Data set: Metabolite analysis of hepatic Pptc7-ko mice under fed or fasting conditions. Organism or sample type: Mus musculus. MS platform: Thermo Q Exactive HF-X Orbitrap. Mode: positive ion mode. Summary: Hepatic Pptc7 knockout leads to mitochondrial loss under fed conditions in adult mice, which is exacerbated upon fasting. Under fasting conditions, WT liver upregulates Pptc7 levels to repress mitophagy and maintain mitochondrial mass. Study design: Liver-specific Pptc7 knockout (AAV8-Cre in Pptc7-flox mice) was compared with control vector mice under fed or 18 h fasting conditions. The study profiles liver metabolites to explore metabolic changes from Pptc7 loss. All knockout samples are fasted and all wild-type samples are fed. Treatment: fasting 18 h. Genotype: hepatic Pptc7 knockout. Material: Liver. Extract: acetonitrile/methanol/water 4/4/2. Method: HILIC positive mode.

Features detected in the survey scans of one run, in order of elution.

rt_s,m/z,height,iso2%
441,122.5472,3.3e5,-
441,820.5822,3.3e6,22
441,830.0595,5.7e5,-
441,829.0528,4.3e5,-
442,166.0545,4.0e5,-
442,794.6035,1.8e6,-
442,818.5642,1.7e6,-
442,816.5478,1.7e6,-
442,826.5331,1.6e6,-
442,848.5538,1.6e6,-
442,913.5276,1.1e6,-
442,910.5506,1.1e6,27
442,864.6195,1.0e6,-
442,410.7607,9.6e5,-
442,792.5880,8.6e5,-
442,813.5447,8.5e5,-
442,422.7609,8.0e5,-
442,423.2624,7.9e5,-
442,838.6258,7.6e5,-
442,819.0631,6.3e5,-
442,904.5350,6.2e5,-
442,450.3574,4.6e5,-
442,914.5794,3.8e5,-
443,802.5345,3.3e6,-
443,792.5515,2.7e6,-
443,768.5515,2.2e6,-
443,768.5885,2.0e6,-
443,886.5522,1.6e6,67
443,805.0542,1.1e6,-
443,880.5356,1.1e6,-
443,889.5255,1.0e6,-
443,840.6192,8.4e5,-
443,899.5072,5.3e5,-
444,807.0635,5.9e5,-
444,882.5517,5.3e5,-
445,824.5535,2.9e6,-
445,335.2685,2.5e6,-
445,822.5350,2.5e6,-
445,800.6158,1.5e6,-
445,411.7682,4.6e5,-
445,842.6352,3.6e5,-
445,770.5670,3.6e6,-
445,794.5653,1.9e6,-
445,794.5057,1.1e6,-
445,794.0592,7.4e5,-
445,890.5820,7.0e5,-
445,793.0522,6.8e5,-
445,791.5525,6.2e5,-
445,784.0712,4.8e5,-
445,789.5436,4.3e5,-
446,184.0730,3.7e6,-
446,816.6202,1.5e6,28
446,771.0608,6.1e5,-
446,860.5393,5.5e5,-
446,780.0453,5.1e5,-
446,398.7611,1.9e6,-
446,769.5558,1.8e6,-
446,856.5376,1.8e6,-
446,777.5409,1.2e6,-
446,875.5061,9.8e5,-
446,774.5619,8.2e5,-
446,787.0264,7.1e5,-
446,413.3448,3.3e5,-
447,862.5523,3.4e6,28
447,746.5665,2.5e6,14
447,140.0016,2.2e6,-
447,781.0517,2.1e6,-
447,840.5598,1.2e6,-
447,766.5333,1.1e6,-
447,746.6042,9.5e5,-
447,878.5224,4.8e5,-
447,881.5031,3.8e5,-
447,874.5043,3.7e5,-
448,865.5260,2.2e6,23
448,752.5195,1.9e6,-
448,448.2687,7.1e5,-
448,158.9720,6.0e5,-
448,323.0395,5.5e5,-
448,938.5381,5.5e5,-
448,504.3258,3.1e5,-
448,446.3246,3.9e6,-
448,200.9963,3.1e6,-
448,420.3081,3.0e6,-
448,836.5423,2.7e6,32
448,344.9839,2.4e6,-
448,241.0251,1.8e6,-
448,247.0035,1.8e6,-
448,386.3258,1.5e6,-
448,412.3415,1.2e6,-
448,414.3573,9.3e5,-
448,263.0310,7.8e5,-
448,453.1667,7.1e5,-
448,240.0274,6.9e5,-
448,184.0027,6.4e5,-
448,384.3100,5.8e5,-
448,720.5522,5.8e5,-
448,336.2720,5.7e5,-
448,202.9939,5.2e5,-
448,387.2502,4.9e5,-
448,357.9875,4.8e5,-
448,297.9255,4.6e5,-
448,297.9906,4.5e5,-
448,139.9877,4.2e5,-
448,444.3083,4.1e5,-
448,720.5893,4.0e5,-
448,106.0459,3.7e5,-
448,528.3267,3.6e5,-
448,704.5206,3.5e5,-
448,157.9744,3.4e5,-
448,249.0011,3.2e5,-
448,322.9789,3.1e5,-
449,206.0772,3.1e6,15
449,281.9515,2.1e6,-
449,701.4087,9.3e5,-
449,280.9537,8.7e5,-
449,225.0291,8.4e5,-
449,206.0271,5.2e5,-
449,140.9855,5.1e5,-
449,382.2943,5.1e5,-
449,728.5205,4.7e5,-
449,223.0079,4.6e5,-
449,360.9577,4.4e5,-
449,282.9485,3.7e5,-
449,234.1961,3.3e5,-
449,404.9926,3.2e5,-
449,445.9573,3.0e5,-
449,288.0299,3.0e5,-
449,363.9544,1.3e6,-
449,144.1381,1.2e6,-
449,706.5365,1.1e6,-
449,100.1124,6.3e5,-
449,339.0171,6.0e5,-
449,362.9564,3.9e5,-
449,240.1015,3.8e5,-
449,338.9669,3.8e5,-
449,211.0120,3.8e5,-
449,398.9641,3.0e5,-
450,262.9812,3.6e6,-
450,240.9752,9.1e5,-
450,329.0065,8.4e5,-
450,185.0211,6.7e5,-
450,426.9867,6.7e5,-
450,420.9698,5.6e5,-
450,379.9934,5.2e5,-
450,364.0159,5.2e5,-
450,183.0612,3.8e5,-
450,190.1257,3.8e6,5
450,304.0075,1.1e6,-
450,79.9902,8.9e5,-
450,139.0177,8.8e5,-
450,418.2921,6.9e5,-
450,228.0215,4.5e5,-
450,502.9731,3.4e5,-
451,199.0387,4.8e5,-
452,392.2770,2.1e6,-
452,107.9670,1.2e6,-
452,116.0707,1.0e6,-
452,105.9959,3.0e5,-
453,318.2997,5.1e5,-
453,278.9549,5.0e5,-
453,266.1238,4.6e5,-
453,858.5220,4.0e5,-
453,387.3292,3.5e5,-
453,627.5330,3.2e5,-
453,508.9902,3.1e5,-
453,118.1227,2.0e6,-
453,812.5425,1.9e6,17
453,808.5126,9.2e5,-
453,147.0220,3.9e5,-
454,202.1798,6.4e5,-
454,202.9689,1.2e6,-
454,124.0869,9.8e5,-
455,390.2606,5.5e5,-
455,437.1926,5.2e5,-
455,212.1179,4.5e5,-
455,784.5146,4.0e5,-
455,356.2788,3.7e5,-
456,703.5738,1.7e6,14
456,247.1662,9.8e5,-
456,725.5560,4.9e5,-
456,152.0565,4.5e5,-
457,358.2945,8.6e5,-
457,389.0100,7.5e5,-
457,481.2248,6.1e5,-
457,227.0766,4.6e5,-
457,366.2618,1.3e6,-
458,364.2451,3.5e5,-
458,325.9776,3.4e5,-
459,123.9408,4.0e5,-
459,284.0034,3.6e5,-
459,686.4380,7.9e5,-
459,155.1177,6.3e5,-
460,167.1177,3.1e5,-
460,115.1231,5.3e5,-
461,190.0448,3.3e6,-
461,231.0213,3.1e6,-
461,164.9923,2.1e6,9
461,250.0532,1.3e6,15
461,143.1178,8.4e5,-
461,357.0502,7.7e5,-
461,196.1442,6.9e5,-
461,310.0567,6.8e5,-
461,285.0012,5.8e5,-
461,294.0793,3.3e5,-
461,395.0594,3.1e5,-
462,266.0307,2.6e6,-
462,275.0473,2.2e6,-
462,307.0072,1.5e6,-
462,313.0240,1.4e6,-
462,351.0332,1.2e6,-
462,112.0871,1.1e6,-
462,179.0350,8.5e5,-
462,433.0361,6.9e5,-
462,255.2188,6.9e5,-
462,291.0296,6.7e5,-
462,236.1754,6.5e5,-
462,233.9957,6.3e5,-
462,335.0557,5.9e5,-
462,246.9953,5.3e5,-
462,472.3415,4.6e5,-
462,162.0085,4.4e5,-
462,225.0043,3.8e5,-
462,477.0623,3.5e5,-
463,146.1174,5.6e5,-
463,470.3236,5.1e5,-
463,123.1169,4.1e5,-
463,111.0919,2.0e6,-
463,454.3887,9.1e5,-
463,509.4311,7.4e5,-
464,473.2639,2.4e6,-
464,685.4346,1.7e6,-
464,452.3729,1.0e6,-
464,820.5986,6.6e5,-
464,433.0041,5.1e5,-
464,468.3084,4.9e5,-
465,284.9719,1.2e6,-
465,450.3566,7.7e5,-
465,524.3249,5.1e5,-
465,271.9724,4.7e5,-
465,426.9868,4.1e5,-
465,141.1385,3.9e5,-
465,189.9696,3.9e5,-
465,200.0226,3.7e5,-
465,428.3734,3.3e6,-
465,104.1073,3.0e6,-
465,389.2654,1.3e6,-
465,530.3424,1.0e6,-
465,464.3131,8.3e5,-
465,87.0921,4.3e5,-
466,387.2498,2.6e6,-
466,112.0507,2.1e6,-
466,244.0924,1.5e6,-
466,266.0743,1.4e6,-
466,528.3269,1.3e6,-
466,444.3081,1.2e6,-
466,796.5232,1.2e6,22
466,148.9932,1.2e6,-
466,292.9914,9.9e5,-
466,351.0009,8.8e5,-
466,302.1453,7.1e5,-
466,434.3115,7.1e5,-
466,522.3093,5.4e5,-
466,681.4826,4.6e5,-
466,436.3394,3.3e5,-
466,300.2773,3.3e5,-
466,253.2383,3.1e5,-
467,664.4561,2.6e6,-
467,299.0085,1.2e6,-
467,462.2970,8.7e5,-
467,374.9946,7.5e5,-
467,474.2666,7.1e5,-
467,117.0548,5.8e5,-
467,599.5483,4.9e5,-
467,277.0140,3.9e5,-
467,385.2343,3.0e5,-
467,504.3261,9.1e5,-
467,502.3111,4.4e5,-
467,399.8169,3.9e5,-
468,526.2921,3.0e6,-
468,416.2760,1.4e6,-
468,811.6674,1.3e6,-
468,438.2974,1.3e6,-
468,835.6647,1.1e6,-
468,236.0375,9.2e5,-
468,363.2497,8.4e5,-
468,323.0020,7.9e5,-
468,341.2681,7.1e5,-
468,361.2345,6.9e5,-
468,436.2819,6.7e5,-
468,548.2731,5.4e5,-
468,339.2529,4.3e5,-
468,410.3258,4.2e5,-
468,307.0245,4.1e5,-
468,562.3494,3.5e5,-
468,398.8402,3.2e5,-
469,316.2477,3.9e6,-
469,384.3102,3.1e6,-
469,418.2919,3.0e6,-
469,502.2920,2.1e6,-
469,252.0151,1.3e6,-
469,329.0188,1.1e6,-
469,247.0161,9.5e5,-
469,787.6671,9.1e5,-
469,785.6517,8.0e5,-
469,799.6677,5.3e5,-
469,524.2738,4.7e5,-
469,434.2665,3.9e5,-
469,405.0046,3.3e5,-
469,338.2295,3.2e5,-
469,301.9830,3.2e5,-
469,382.2944,3.1e6,-
469,166.0721,3.0e6,-
469,150.9766,1.9e6,-
469,314.2318,1.2e6,-
469,217.0056,1.2e6,-
469,224.1251,5.3e5,-
469,359.2185,5.2e5,-
469,188.1755,3.4e5,-
469,195.0112,3.3e5,-
470,176.0292,3.9e6,-
470,188.0540,2.3e6,-
470,225.2070,5.9e5,-
470,408.3080,5.5e5,-
470,408.2501,4.6e5,-
470,495.4147,3.7e5,-
470,158.1173,3.2e5,-
470,414.2605,3.1e5,-
470,314.9822,3.1e5,-
470,568.3392,3.0e6,8
470,590.3210,7.5e5,-
470,165.0551,7.0e5,-
470,333.2031,4.8e5,-
470,328.3206,4.1e5,-
470,248.2111,3.7e5,-
470,311.2212,3.4e5,-
471,482.3235,3.4e6,-
471,442.3519,2.2e6,-
471,480.3079,1.8e6,-
471,566.3209,1.5e6,-
471,410.2655,7.5e5,-
471,168.1493,6.7e5,-
471,372.7764,6.5e5,-
471,313.2367,6.2e5,-
471,504.3062,6.1e5,-
471,398.2407,5.6e5,-
471,335.2189,5.5e5,-
471,476.2953,5.1e5,-
471,256.1035,5.1e5,-
471,371.8387,4.0e5,-
471,390.2606,2.4e6,-
471,356.2787,2.1e6,-
471,538.3859,3.2e5,-
471,444.3677,3.0e5,-
472,731.6046,5.8e5,-
472,124.0241,3.9e5,-
472,500.2743,3.7e5,-
472,478.2921,1.8e6,-
472,214.0739,1.3e6,-
472,172.1693,1.3e6,-
472,236.0559,4.6e5,-
472,199.1801,4.6e5,-
472,152.1067,4.4e5,-
472,194.1649,3.3e5,-
473,725.5554,2.1e6,-
473,440.3364,1.7e6,-
473,701.5581,6.4e5,-
473,380.2761,3.4e5,-
473,562.3261,3.1e5,-
473,85.0765,3.0e5,-
473,476.2743,1.4e6,-
473,438.3204,9.5e5,-
473,433.0039,3.8e5,-
474,510.3547,1.1e6,-
474,146.1173,9.0e5,-
474,689.5581,4.7e5,-
474,414.3206,2.3e6,-
474,364.2450,2.1e6,-
474,203.0148,1.9e6,-
474,416.3363,1.9e6,-
474,361.2729,1.1e6,-
474,351.0008,9.2e5,-
474,558.2944,5.1e5,-
474,621.3028,4.4e5,-
474,100.0872,4.3e5,-
474,218.9887,3.7e5,-
474,285.0176,3.5e5,-
474,452.2761,3.4e5,-
474,643.2848,3.2e5,-
474,448.2636,3.0e5,-
475,534.2948,1.9e6,-
475,234.1518,1.7e6,-
475,412.3049,1.2e6,-
475,600.3257,1.1e6,16
475,594.3070,9.6e5,-
475,603.2969,6.9e5,-
475,578.3291,6.3e5,-
475,226.0925,5.9e5,-
475,281.9516,5.4e5,-
475,616.2891,4.4e5,-
475,84.0642,3.9e5,-
